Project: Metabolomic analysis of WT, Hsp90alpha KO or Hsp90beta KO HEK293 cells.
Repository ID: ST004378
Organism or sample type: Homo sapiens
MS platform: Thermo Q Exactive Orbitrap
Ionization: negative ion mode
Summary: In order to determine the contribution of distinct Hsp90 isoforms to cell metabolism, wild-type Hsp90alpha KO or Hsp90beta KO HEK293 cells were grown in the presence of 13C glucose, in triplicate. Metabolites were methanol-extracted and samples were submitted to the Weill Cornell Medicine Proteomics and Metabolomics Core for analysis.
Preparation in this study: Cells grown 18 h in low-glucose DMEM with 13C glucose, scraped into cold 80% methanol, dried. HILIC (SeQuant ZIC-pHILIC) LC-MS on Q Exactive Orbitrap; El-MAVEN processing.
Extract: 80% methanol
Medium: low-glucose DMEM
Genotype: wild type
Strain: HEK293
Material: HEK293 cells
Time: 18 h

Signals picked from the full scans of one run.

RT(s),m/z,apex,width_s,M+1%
831,96.973,5.0e4,25,-
831,284.911,4.9e4,18,-
831,249.072,3.8e4,16,-
831,190.000,3.5e4,9,-
831,269.249,2.9e4,32,-
832,376.999,1.2e5,13,-
832,328.081,9.0e4,14,-
832,149.009,7.8e4,14,-
832,405.932,3.5e4,10,-
832,166.994,3.3e4,20,-
832,337.038,3.1e4,14,-
833,236.023,2.8e5,14,-
833,412.882,2.7e5,57,-
833,465.983,7.1e4,20,-
833,383.950,5.3e4,14,-
833,166.034,3.8e4,18,-
833,96.960,3.4e4,8,-
833,178.015,3.1e4,36,-
834,461.072,1.0e5,11,-
834,128.018,3.3e4,25,-
834,318.094,3.2e4,19,-
834,140.010,3.0e4,43,-
836,489.076,3.3e5,15,22
836,209.030,7.3e4,29,-
836,459.066,6.2e4,13,-
836,220.083,3.3e4,40,-
837,308.058,3.9e4,38,-
837,589.081,3.6e4,11,-
837,88.012,3.4e4,19,-
837,91.030,3.1e4,35,-
838,594.098,8.0e4,13,-
838,499.038,6.7e4,14,-
838,131.046,5.3e4,24,-
838,593.095,5.1e4,15,-
838,341.999,3.5e4,24,-
838,303.100,3.3e4,11,-
838,111.045,3.1e4,19,-
839,325.065,2.6e5,15,13
839,400.067,1.5e5,16,-
839,219.563,8.8e4,11,-
839,373.066,7.7e4,15,-
839,253.217,3.6e4,54,-
839,75.773,3.3e4,8,-
839,149.036,3.2e4,30,-
839,244.985,2.9e4,32,-
841,423.042,2.9e5,15,15
841,521.020,2.3e5,15,16
841,588.078,1.4e5,18,-
841,607.177,1.2e5,10,22
841,499.099,6.8e4,10,-
841,543.002,6.5e4,14,-
841,165.041,6.5e4,268,-
841,510.860,6.0e4,30,-
841,86.738,3.9e4,10,-
841,177.031,3.4e4,57,-
841,440.132,3.1e4,11,-
842,403.009,1.5e5,16,-
842,619.002,1.1e5,14,-
842,500.987,8.8e4,19,-
842,136.892,3.8e4,37,-
842,140.072,3.8e4,256,-
842,152.083,3.5e4,21,-
842,169.098,3.3e4,38,-
842,239.060,3.3e4,57,-
842,148.040,2.9e4,20,-
843,461.027,3.8e4,13,-
843,116.940,3.1e4,17,-
843,194.989,3.0e4,9,-
843,138.015,2.9e4,44,-
844,640.984,4.7e4,14,-
844,181.947,3.5e4,25,-
846,156.925,6.1e4,32,-
846,318.512,4.9e4,15,-
846,148.053,3.6e4,56,-
847,353.005,7.5e4,13,-
847,473.072,5.5e4,11,-
847,274.872,3.1e4,22,-
847,236.931,3.0e4,11,-
847,166.034,2.9e4,13,-
847,192.067,2.9e4,13,-
848,198.918,1.4e5,37,-
848,479.009,6.7e4,10,-
848,126.936,3.5e4,15,-
848,276.937,3.2e4,23,-
850,359.050,2.7e5,13,-
850,381.032,1.5e5,11,-
850,336.887,1.4e5,28,-
850,298.932,7.9e4,32,-
850,532.842,7.0e4,32,-
850,414.859,6.0e4,32,-
850,576.988,4.9e4,10,-
850,457.027,4.3e4,10,-
850,223.020,4.0e4,28,-
850,96.973,3.5e4,38,-
851,154.928,1.6e5,32,-
851,283.055,1.1e5,13,-
851,434.864,9.8e4,29,-
851,274.887,4.5e4,29,-
851,638.037,4.2e4,9,-
851,243.062,3.6e4,11,-
851,456.847,3.0e4,9,-
852,289.068,1.3e5,12,-
852,170.977,1.1e5,14,-
852,387.045,6.1e4,9,-
852,334.880,4.2e4,33,-
852,159.965,3.3e4,12,-
852,135.031,3.1e4,17,-
852,158.950,3.0e4,20,-
853,88.988,2.3e5,20,-
853,205.035,1.8e5,15,-
853,134.895,1.3e5,85,-
853,474.076,5.3e4,8,-
853,194.906,4.6e4,24,-
853,170.985,4.1e4,14,-
853,189.031,3.5e4,85,-
853,276.055,3.2e4,8,-
855,345.034,2.8e5,10,11
855,367.016,9.1e4,10,-
855,269.039,6.7e4,12,-
855,610.118,6.2e4,13,-
855,186.965,6.0e4,14,-
855,464.993,4.6e4,6,-
855,434.852,4.1e4,15,-
855,194.901,3.7e4,34,-
856,229.047,3.7e5,14,8
856,267.962,5.5e4,10,-
857,359.040,1.1e5,10,-
857,387.035,5.6e4,8,-
857,304.553,3.5e4,13,-
857,159.114,3.0e4,14,-
857,256.992,2.9e4,17,-
859,345.024,3.1e5,9,-
859,314.896,1.9e5,22,-
859,282.953,1.8e5,22,-
859,292.914,8.3e4,28,-
859,336.878,5.9e4,14,-
859,404.043,5.6e4,19,-
859,412.870,5.0e4,36,-
859,367.006,4.4e4,6,-
860,285.963,3.0e5,22,-
860,98.967,5.7e4,23,-
860,269.911,5.6e4,15,-
860,119.030,4.9e4,88,-
860,266.900,4.4e4,15,-
860,192.078,2.9e4,18,-
861,216.919,3.4e5,23,-
861,96.957,4.0e4,16,-
861,238.901,3.9e4,19,-
862,176.926,2.6e5,14,-
862,196.885,2.0e5,22,-
862,130.061,7.4e4,60,-
862,218.905,6.2e4,13,-
862,178.963,6.1e4,19,-
862,336.868,5.1e4,11,-
862,545.001,3.5e4,9,-
862,163.051,3.0e4,57,-
862,336.859,3.0e4,8,-
862,292.905,2.9e4,5,-
864,535.084,1.4e5,19,45
864,389.105,7.9e4,16,-
864,155.035,5.6e4,258,-
864,252.463,5.3e4,20,-
864,182.021,4.7e4,269,-
864,314.877,4.5e4,6,-
864,284.982,4.3e4,16,-
864,507.994,3.1e4,16,-
864,91.031,2.9e4,9,-
865,447.034,3.1e5,22,21
865,98.956,2.5e5,15,-
865,195.927,2.2e5,15,-
865,269.949,5.8e4,15,-
865,446.030,5.8e4,22,-
865,539.983,5.2e4,11,-
865,119.039,4.6e4,54,-
865,133.041,4.4e4,251,-
865,97.959,4.4e4,14,-
865,118.942,3.7e4,15,-
865,192.067,2.9e4,18,-
866,445.027,1.0e5,19,-
866,371.538,6.6e4,19,-
866,283.477,6.1e4,18,-
866,282.976,5.5e4,15,-
866,144.111,4.4e4,305,-
866,258.052,3.3e4,5,-
866,152.072,3.2e4,128,-
866,183.066,3.0e4,33,-
866,140.010,2.9e4,20,-
867,251.962,1.9e5,19,-
867,243.485,1.6e5,19,-
867,240.977,1.6e5,18,-
867,284.481,1.6e5,18,-
867,176.917,1.0e5,13,-
867,194.920,8.7e4,11,-
867,370.969,8.2e4,14,-
867,252.966,6.2e4,13,-
867,273.002,5.9e4,19,-
867,314.886,5.3e4,14,-
867,139.999,4.3e4,230,-
867,278.027,3.1e4,17,-
867,213.113,3.0e4,15,-
869,405.002,2.5e5,18,-
869,281.972,2.0e5,19,28
869,610.095,1.1e5,19,-
869,407.008,1.1e5,19,-
869,378.002,7.5e4,16,-
869,253.467,6.3e4,16,-
869,241.980,5.9e4,16,-
869,582.947,4.2e4,13,-
869,91.030,3.3e4,42,-
869,566.960,3.3e4,11,-
870,379.005,3.0e5,18,-
870,406.005,2.0e5,20,-
870,122.025,1.9e5,126,-
870,254.470,1.8e5,16,17
870,372.985,1.5e5,18,-
870,341.033,1.0e5,19,-
870,615.112,7.0e4,16,-
870,242.482,4.8e4,23,-
870,253.968,4.3e4,10,-
871,509.960,1.4e5,22,-
871,607.940,1.2e5,27,-
871,585.956,1.1e5,25,-
871,564.954,9.6e4,22,-
871,569.971,8.7e4,20,-
871,294.862,5.8e4,23,-
871,506.950,5.3e4,22,-
871,604.929,4.8e4,25,-
871,604.073,4.4e4,14,-
871,218.006,4.4e4,89,-
871,338.023,4.0e4,14,-
871,705.917,3.3e4,19,-
871,269.249,3.2e4,48,-
871,583.948,3.1e4,16,-
871,336.016,3.1e4,8,-
871,149.036,3.0e4,32,-
871,567.963,3.0e4,14,-
871,163.004,2.9e4,13,-
872,174.937,9.7e4,25,-
872,507.953,4.3e4,22,-
872,119.032,4.0e4,8,-
872,158.925,3.7e4,24,-
872,700.900,3.5e4,23,-
874,280.034,1.2e5,31,-
874,313.995,9.0e4,48,-
874,344.030,8.1e4,16,-
874,339.026,4.3e4,16,-
874,272.914,4.1e4,24,-
874,605.933,4.1e4,11,-
875,138.971,1.6e5,20,-
875,580.938,1.2e5,23,-
875,254.904,7.4e4,27,-
875,358.979,7.3e4,14,-
875,352.958,6.7e4,10,-
876,275.017,2.4e5,33,-
876,504.944,1.4e5,24,-
876,602.922,1.3e5,27,-
876,254.991,9.1e4,13,-
876,303.459,3.9e4,23,-
876,274.872,3.2e4,6,-
876,186.965,3.0e4,6,-
878,261.011,1.0e5,11,-
878,379.015,5.3e4,25,-
878,113.061,4.7e4,271,-
878,412.871,3.2e4,15,-
878,190.999,2.9e4,19,-
878,211.061,2.9e4,31,-
878,148.040,2.8e4,29,-
879,200.986,1.0e5,18,-
879,254.913,4.4e4,14,-
879,126.936,3.3e4,65,-
880,292.923,2.6e5,20,-
880,281.981,3.9e4,15,-
880,353.005,3.2e4,24,-
881,191.009,7.9e4,29,-
881,98.967,7.0e4,128,-
881,283.989,6.1e4,20,-
881,94.981,4.5e4,222,-
881,138.015,4.3e4,22,-
881,292.868,3.9e4,14,-
883,484.987,1.0e5,22,-
883,579.957,9.5e4,24,-
883,503.960,7.4e4,18,-
883,240.485,5.4e4,19,-
883,200.174,4.1e4,252,-
883,220.083,3.8e4,199,-
883,292.975,3.8e4,8,-
883,563.970,3.8e4,14,-
883,434.864,3.1e4,15,-
884,486.994,3.1e5,22,-
884,402.011,2.8e5,22,10
884,281.480,1.7e5,20,-
884,407.027,9.5e4,15,-
884,290.968,6.5e4,17,-
884,584.973,3.9e4,15,-
884,156.001,3.4e4,183,-
885,221.067,1.2e5,328,-
885,601.940,7.0e4,20,-
885,429.146,4.4e4,9,-
885,308.978,3.8e4,46,-
885,172.142,3.7e4,180,-
886,295.984,7.8e4,14,-
886,436.966,6.9e4,34,-
886,485.990,5.7e4,19,-
886,172.062,4.3e4,258,-
886,699.921,3.3e4,14,-
886,215.092,2.9e4,13,-
888,288.987,2.0e5,18,-
888,290.994,6.0e4,15,-
888,253.217,3.0e4,39,-
889,442.987,7.8e4,33,-
889,347.013,6.4e4,29,-
889,173.118,5.8e4,259,-
889,220.887,5.0e4,167,-
889,172.098,4.4e4,253,-
889,342.516,4.0e4,13,-
889,191.089,3.4e4,22,-
889,192.067,3.3e4,141,-
890,343.002,7.5e4,47,-
890,239.129,6.7e4,301,-
890,273.023,6.6e4,19,-
890,372.046,3.9e4,13,-
890,355.314,3.2e4,13,-
892,196.036,2.0e5,23,-
892,344.005,1.6e5,33,-
892,213.002,1.5e5,20,-
892,273.010,1.4e5,18,-
892,113.016,1.3e5,20,-
892,130.042,1.0e5,92,-
892,169.062,6.8e4,294,-
892,290.945,6.8e4,17,-
892,101.036,4.6e4,309,-
892,407.036,3.7e4,10,-
892,178.015,3.4e4,60,-
892,408.999,3.0e4,6,-
892,197.082,3.0e4,10,-
893,310.978,2.8e5,23,13
893,405.029,1.0e5,12,-
893,184.955,6.3e4,17,-
893,295.005,4.9e4,26,-
893,406.992,4.8e4,9,-
893,178.977,4.1e4,196,-
893,232.988,4.1e4,15,-
893,172.001,3.0e4,19,-
893,124.052,2.9e4,15,-
894,408.956,1.3e5,20,-
894,288.997,7.0e4,17,-
894,162.056,5.1e4,292,-
894,310.968,5.1e4,18,-
894,119.030,4.8e4,28,-
894,191.034,3.7e4,22,-
894,166.994,3.2e4,13,-
894,89.007,2.9e4,10,-
894,163.004,2.9e4,12,-
895,112.012,1.5e5,27,-
895,366.991,1.3e5,42,-
895,312.955,5.4e4,20,-
895,168.999,4.7e4,14,-
895,248.978,4.2e4,17,-
895,559.020,4.0e4,13,-
895,178.026,3.5e4,22,-
895,131.046,3.3e4,56,-
895,128.072,3.0e4,160,-
895,96.966,3.0e4,85,-
897,122.025,1.9e5,6,-
897,85.030,1.3e5,39,-
897,332.960,8.2e4,26,-
897,165.056,3.2e4,135,-
897,194.989,3.1e4,62,-
898,485.199,6.0e4,24,-
898,363.981,5.2e4,39,-
898,88.012,4.1e4,80,-
898,118.023,3.5e4,180,-
898,103.031,3.5e4,185,-
898,128.018,3.1e4,28,-
899,464.968,1.1e5,37,-
899,189.040,1.0e5,18,-
899,430.938,5.0e4,24,-
899,461.958,3.6e4,25,-
899,199.072,2.9e4,24,-
901,130.061,7.1e4,44,-
901,363.071,4.9e4,19,-
901,262.057,4.6e4,14,-
901,193.035,4.0e4,6,-
901,211.061,3.5e4,38,-
902,386.043,5.5e4,13,-
902,410.962,3.8e4,19,-
903,304.061,8.2e4,20,-
903,197.082,3.1e4,20,-
904,458.948,6.2e4,33,-
904,368.999,5.3e4,32,-
904,375.019,3.7e4,19,-
904,173.046,3.6e4,168,-
904,153.067,3.0e4,12,-
906,360.971,6.9e4,42,-
906,562.948,5.3e4,29,-
906,134.036,3.7e4,67,-
906,189.031,3.4e4,158,-
906,486.950,3.2e4,22,-
907,376.023,1.0e5,23,-
907,373.013,7.2e4,28,-
